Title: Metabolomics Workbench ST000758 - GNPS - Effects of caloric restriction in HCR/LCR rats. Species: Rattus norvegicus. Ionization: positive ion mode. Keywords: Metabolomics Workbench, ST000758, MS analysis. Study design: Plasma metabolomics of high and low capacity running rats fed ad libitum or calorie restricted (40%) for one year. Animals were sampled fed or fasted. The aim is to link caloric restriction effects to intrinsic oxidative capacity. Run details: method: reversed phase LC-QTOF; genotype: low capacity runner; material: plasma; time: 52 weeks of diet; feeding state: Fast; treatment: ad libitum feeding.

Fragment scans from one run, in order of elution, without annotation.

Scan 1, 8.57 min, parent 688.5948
670.561 14
370.352 100
369.349 77
320.229 14
319.225 16
302.217 5
301.215 6
161.132 5
147.116 4

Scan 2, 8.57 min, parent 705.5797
705.573 78
688.568 13
687.569 5
370.353 20
369.349 100
337.234 12
319.225 9
301.215 7

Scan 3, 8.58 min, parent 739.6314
739.624 100
704.571 1
606.547 1
370.353 23
369.350 20
287.274 1
243.213 1
162.136 1
161.129 1
147.117 1
135.119 1
59.063 8

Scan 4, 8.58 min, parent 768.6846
768.679 100
751.586 1
733.598 1
623.505 2
579.539 1
447.342 2
397.379 2
383.366 5
369.349 8
88.114 23

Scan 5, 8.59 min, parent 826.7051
826.700 64
808.694 100
664.654 7
646.643 40
628.631 14
264.266 22

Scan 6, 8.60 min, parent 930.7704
930.763 100
913.729 2
895.728 41
877.720 12
795.641 3
781.629 3
771.608 20
639.488 3
615.492 15
613.478 23
601.513 17
577.510 6
576.502 2
491.371 2
489.353 4
277.216 2

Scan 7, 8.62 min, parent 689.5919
672.619 4
671.558 23
371.357 62
370.354 100
369.350 76
321.235 13
320.227 19
319.226 21
302.216 5
301.214 8
161.133 6
147.117 5
135.117 4

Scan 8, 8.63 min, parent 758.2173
758.218 100
741.187 1
503.105 12
429.088 8
415.035 5
369.350 1
369.122 1
359.028 1
355.069 5
341.017 6
326.963 1
299.062 3
295.101 1
281.051 12
267.000 1
225.043 1
221.084 3
207.032 1
184.073 2
149.044 1
147.065 1

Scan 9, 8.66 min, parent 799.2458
799.241 100
790.545 3
781.553 7
763.575 2
739.536 2
717.522 2
606.543 2
392.287 37
391.283 43
371.147 2
370.352 4
369.348 6
280.161 3
279.159 5
261.146 4
184.073 8
167.034 6
150.027 3
149.024 13
113.135 2
59.063 10

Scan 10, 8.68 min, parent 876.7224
876.717 100
859.694 11
841.685 5
631.488 14
605.470 33
603.457 37
577.442 9
549.483 27
369.350 2
293.210 11

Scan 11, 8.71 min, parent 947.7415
930.741 37
929.742 8
929.693 8
912.731 100
894.724 38
870.716 7
673.481 7
656.487 7
655.487 7
647.486 8
630.483 20
629.476 6
613.468 9
604.540 14
603.527 12
580.527 7
578.517 69
577.519 39
576.492 7
369.350 12
339.291 6
59.063 9

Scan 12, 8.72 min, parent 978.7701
978.766 100
961.742 4
943.730 14
925.718 6
753.608 1
679.489 1
663.496 3
661.476 4
651.520 1
639.495 3
631.488 1
627.531 1
625.516 7
603.536 1
601.515 21
600.506 1
599.490 1
339.288 1

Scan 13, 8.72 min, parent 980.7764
980.780 100
963.753 2
963.716 2
962.777 1
945.746 18
927.737 13
845.663 1
665.512 5
663.492 7
661.478 1
651.529 1
647.499 1
641.499 1
635.467 1
627.522 2
625.511 2
603.529 7
602.520 3
601.516 8
599.501 1
575.505 1
339.292 1

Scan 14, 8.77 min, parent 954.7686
954.766 100
937.735 3
936.776 1
919.730 20
901.720 9
681.503 1
663.495 6
657.501 1
655.486 1
645.494 1
639.494 5
637.474 6
603.529 4
601.514 14
599.497 1
577.513 13
576.502 3
575.500 10
339.286 1
337.273 1
313.272 1

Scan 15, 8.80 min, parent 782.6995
782.691 100
780.211 1
747.580 2
687.572 1
461.355 1
397.383 5
369.348 5
243.212 1
184.072 14
103.131 1
102.129 22
88.113 1

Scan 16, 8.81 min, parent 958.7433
958.741 100
941.713 13
923.762 6
923.717 14
905.747 6
799.638 2
667.525 1
666.508 2
661.484 2
647.504 2
643.521 1
641.513 2
639.496 1
637.480 2
623.497 3
613.480 5
601.518 2
597.484 3
577.512 3
576.510 1
369.350 10
367.332 1

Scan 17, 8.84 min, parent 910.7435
910.738 100
893.709 11
875.708 78
621.484 5
619.472 4
595.463 5
575.499 23
573.486 41

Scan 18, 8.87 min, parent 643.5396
643.546 22
608.569 100
369.380 4
369.348 32
342.309 21
341.304 21
275.195 4

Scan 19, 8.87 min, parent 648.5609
648.561 67
631.538 25
630.627 8
630.602 8
613.598 49
545.471 8
529.458 23
473.400 14
369.350 100
368.165 4
367.339 8
360.346 5
263.204 9
258.280 13
203.106 6
161.096 11
147.118 9

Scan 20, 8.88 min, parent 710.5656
710.560 100
693.571 14
383.366 39
369.351 66
368.344 3
311.221 4
293.214 5
182.117 5
166.097 4
165.091 8
161.134 3

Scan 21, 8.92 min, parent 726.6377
726.629 67
691.596 17
397.380 100
371.354 7
370.355 11
369.349 22
358.206 6
357.201 8
295.227 9

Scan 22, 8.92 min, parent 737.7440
737.744 100
720.596 4
702.584 6
684.572 3
650.645 9
632.630 20
384.369 57
383.365 42
370.357 4
369.350 4
264.270 4
88.114 31

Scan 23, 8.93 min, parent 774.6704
774.661 100
772.136 2
739.574 4
714.574 3
714.521 2
492.369 2
406.252 2
397.380 9
383.352 2
371.313 1
370.351 1
369.354 9
343.225 1
243.210 1
184.073 2
149.135 1
88.113 21

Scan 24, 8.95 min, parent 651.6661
633.633 100
615.622 14
282.278 5
265.271 24
264.268 31

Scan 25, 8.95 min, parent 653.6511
653.651 19
635.638 100
617.634 9
266.275 14
265.271 19
264.266 12

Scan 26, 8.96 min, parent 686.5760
669.559 30
370.354 14
369.352 100
318.210 5
317.209 4
161.133 4

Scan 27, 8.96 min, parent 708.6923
708.693 100
691.584 1
690.601 2
673.560 2
650.654 1
632.632 4
603.551 1
603.525 1
575.501 2
435.348 1
411.347 1
409.330 3
386.351 1
385.355 1
381.351 1
371.356 2
370.354 2
369.347 9
368.338 9
367.332 4
264.268 1
59.064 11

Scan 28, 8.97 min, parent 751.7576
751.763 100
734.611 11
716.604 15
710.376 19
688.576 4
674.556 7
650.642 6
632.630 5
398.386 87
397.383 67
370.354 22
369.354 17
338.242 5
337.233 5
320.232 4
319.228 8
302.227 4
301.220 5
161.134 4
102.129 54
88.116 5
59.064 4

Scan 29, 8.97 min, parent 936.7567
936.753 100
919.725 8
901.722 93
645.482 5
621.483 10
601.515 23
599.499 29
575.500 31
573.486 5

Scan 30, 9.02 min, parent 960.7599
960.749 100
943.725 13
925.720 49
663.491 3
645.483 3
625.512 5
623.498 12
621.484 5
599.499 19
337.273 2

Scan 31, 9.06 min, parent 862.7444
862.740 64
845.702 10
827.707 100
809.693 7
599.501 5
589.471 5
573.486 16
571.470 18
549.482 24
261.221 8

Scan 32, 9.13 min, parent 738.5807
721.558 5
703.542 100
401.327 6
383.359 4
371.356 6
370.353 10
369.350 93
367.330 5
335.202 9
303.230 6
301.216 5

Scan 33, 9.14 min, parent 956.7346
939.760 13
921.748 65
903.738 24
683.519 6
665.507 11
659.518 10
657.505 17
641.510 7
639.497 25
637.476 11
631.492 9
629.541 11
629.473 10
603.530 100
601.518 11
579.527 11
578.517 6
577.514 36
575.498 9
477.354 6
369.353 23
88.113 11

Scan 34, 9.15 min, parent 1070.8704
1053.844 7
1053.805 8
1010.745 4
967.720 8
680.593 24
663.450 14
662.589 5
645.559 61
391.284 11
383.324 5
369.352 100
367.335 25

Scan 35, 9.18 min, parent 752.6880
752.687 100
735.563 2
717.619 1
647.658 2
399.391 2
398.385 1
397.380 3
371.356 3
370.353 4
369.351 6
88.114 33

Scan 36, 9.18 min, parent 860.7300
860.726 56
843.704 100
615.495 17
589.478 28
587.465 33
561.450 8
549.484 25
277.215 15

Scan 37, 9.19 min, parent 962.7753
962.771 100
945.742 14
927.738 80
647.501 4
645.483 6
625.515 18
623.499 7
601.516 49
339.287 3

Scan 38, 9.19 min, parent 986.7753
986.777 100
969.747 15
969.634 1
968.760 2
962.726 1
951.737 24
933.774 2
713.507 1
669.535 2
665.526 2
665.504 2
649.531 1
649.509 2
647.505 4
626.520 1
625.516 17
623.498 4
577.526 2
369.355 1
339.286 3
309.219 2
291.220 1

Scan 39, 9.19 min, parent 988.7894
988.782 100
971.768 5
953.750 53
653.548 2
651.531 11
649.520 4
647.493 3
627.531 11
625.515 6
623.498 3
369.353 3

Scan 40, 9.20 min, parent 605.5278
605.528 100
587.438 9
569.428 5
551.408 2
477.377 2
463.359 3
369.351 44
367.249 2
365.244 2
355.250 3
329.248 4
327.228 2
317.244 6
303.248 3
303.231 3
243.211 2
237.186 7
217.195 2
199.149 2
175.147 2
161.133 2
149.132 2

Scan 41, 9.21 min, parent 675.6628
675.660 12
640.625 100
360.351 28

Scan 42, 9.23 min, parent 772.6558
772.650 100
754.628 1
712.563 1
707.450 1
687.552 2
685.557 1
640.635 1
627.536 1
612.891 1
612.876 1
451.367 2
404.272 1
403.240 2
397.381 1
370.357 3
369.352 5
326.206 3
325.196 1
184.073 3
102.130 1
88.114 11
59.062 1

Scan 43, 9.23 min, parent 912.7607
912.756 74
895.730 63
877.719 100
621.481 18
615.491 19
613.477 24
601.514 25
597.480 11
577.513 22
575.499 51
285.219 7
277.214 6

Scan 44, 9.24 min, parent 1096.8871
1096.875 27
706.607 41
671.572 60
391.283 10
369.350 100
367.334 9
303.231 8

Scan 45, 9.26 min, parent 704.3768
687.568 35
383.332 8
370.353 8
369.350 100
365.319 5
319.227 21
301.215 5

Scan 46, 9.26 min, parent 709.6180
709.617 34
674.582 54
372.361 41
371.358 100
370.354 97
369.349 37
368.339 5
305.238 4
304.234 6

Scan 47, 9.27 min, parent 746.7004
711.591 6
397.382 7
395.370 7
385.376 6
384.369 9
383.362 5
370.354 6
369.349 6
184.073 7
102.130 4
89.117 13
88.113 100

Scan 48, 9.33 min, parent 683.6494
648.575 33
370.354 100
369.350 68
368.338 22
367.334 16

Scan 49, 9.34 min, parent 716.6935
716.685 100
699.566 38
698.559 2
398.392 3
397.374 5
383.369 18
381.348 17
371.352 3
370.350 15
369.348 14
331.223 2
319.231 4
319.219 4
317.207 4
257.228 2
247.241 2
243.213 3
227.180 2
219.211 2
175.149 2
147.115 3
59.063 20

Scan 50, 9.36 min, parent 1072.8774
1072.873 50
682.606 24
647.570 60
391.282 17
369.349 100
367.334 46
279.229 6

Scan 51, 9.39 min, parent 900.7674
900.755 100
895.721 5
883.734 93
865.726 12
615.494 21
613.476 13
605.534 4
603.535 4
603.502 9
603.482 4
601.476 13
600.506 4
589.516 22
277.217 10
184.074 4

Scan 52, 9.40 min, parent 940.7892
940.787 53
923.754 5
905.753 100
649.515 16
625.512 4
623.499 12
603.531 25
579.523 6
578.519 7
577.516 19
575.500 7

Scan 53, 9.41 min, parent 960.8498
943.727 100
925.765 47
925.712 9
907.751 7
855.739 26
661.474 12
649.520 7
643.512 12
641.506 13
639.500 28
631.486 7
625.515 27
623.498 19
607.548 18
606.552 12
605.546 14
601.519 21
599.504 20
577.518 18
370.352 11
369.352 20
88.114 25

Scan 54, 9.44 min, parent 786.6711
786.665 100
784.157 2
784.068 2
769.610 4
687.605 2
687.566 2
575.501 6
513.387 3
489.388 2
465.385 3
376.180 2
369.351 7
358.174 3
357.168 2
319.230 3
184.073 36
100.114 7

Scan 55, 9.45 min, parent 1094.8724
1094.863 30
704.590 18
687.565 100
369.349 56
319.226 42

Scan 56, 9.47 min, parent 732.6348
715.589 20
697.589 26
672.542 5
411.359 50
397.375 6
395.365 17
393.351 5
370.356 6
369.351 100
319.225 8
304.189 6
259.242 5
69.047 6

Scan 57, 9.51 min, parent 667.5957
667.604 60
650.593 41
649.613 5
385.338 10
372.355 25
371.357 37
370.354 65
369.350 100
367.331 11
297.227 5
296.234 6
295.226 9
279.239 7
247.235 4
245.226 5
244.233 4
234.235 4
149.132 6
147.115 5

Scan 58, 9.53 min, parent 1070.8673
1070.864 40
680.594 14
663.568 100
369.351 56
295.226 39
277.216 6

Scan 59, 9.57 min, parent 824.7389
824.732 42
806.559 5
764.557 18
520.508 100
369.350 5
264.268 19
184.072 4

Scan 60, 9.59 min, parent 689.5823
689.580 99
371.359 6
370.354 8
369.350 100
321.242 36
319.225 11
303.231 11
301.215 5
